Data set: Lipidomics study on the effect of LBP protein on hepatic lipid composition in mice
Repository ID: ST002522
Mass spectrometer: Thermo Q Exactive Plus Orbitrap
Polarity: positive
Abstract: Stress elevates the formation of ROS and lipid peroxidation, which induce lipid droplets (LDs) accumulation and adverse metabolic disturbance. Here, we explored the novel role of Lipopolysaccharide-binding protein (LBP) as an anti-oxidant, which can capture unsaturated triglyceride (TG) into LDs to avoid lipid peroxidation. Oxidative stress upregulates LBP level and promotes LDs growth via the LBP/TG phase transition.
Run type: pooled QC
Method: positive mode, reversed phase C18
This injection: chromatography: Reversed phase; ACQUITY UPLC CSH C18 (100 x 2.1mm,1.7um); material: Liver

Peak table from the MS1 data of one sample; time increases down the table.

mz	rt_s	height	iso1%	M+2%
663.4535	987	2.3e6	-	-
934.7874	987	2.0e6	-	-
625.5188	988	1.3e7	37	-
969.8659	988	1.0e7	-	-
994.8776	988	9.8e6	70	37
903.7384	988	9.1e6	70	-
929.7544	989	8.1e6	57	-
1002.8425	989	5.1e6	66	-
1756.5339	990	5.1e6	-	-
212.4395	991	1.3e7	-	-
212.4459	991	9.3e6	-	-
776.7467	991	2.1e6	-	-
918.8477	992	1.6e7	49	-
301.2294	993	9.3e6	-	-
874.3341	993	4.4e6	-	-
551.5026	994	1.4e7	39	-
879.7407	994	8.9e6	58	-
875.2556	994	5.6e6	-	-
857.7589	995	1.3e7	78	-
984.8956	996	1.6e7	90	-
970.8800	996	1.3e7	59	-
901.2867	996	4.1e6	-	-
225.2033	998	1.6e7	22	-
225.4540	998	1.1e7	-	-
599.5036	998	7.1e6	-	-
905.7536	998	6.7e6	-	-
886.7849	999	1.6e7	-	-
883.7717	999	9.3e6	-	-
627.5346	999	5.3e6	-	-
1783.5643	999	3.3e6	122	-
1002.8475	1001	6.5e6	54	-
949.8024	1001	3.6e6	-	-
1720.5349	1002	6.5e6	-	-
1693.5185	1002	4.7e6	98	-
810.7533	1003	1.6e7	62	-
909.7921	1003	4.1e6	69	-
215.9440	1003	3.6e6	-	-
1315.1981	1004	7.2e6	-	-
870.7514	1004	6.6e6	57	-
215.6929	1004	5.8e6	-	-
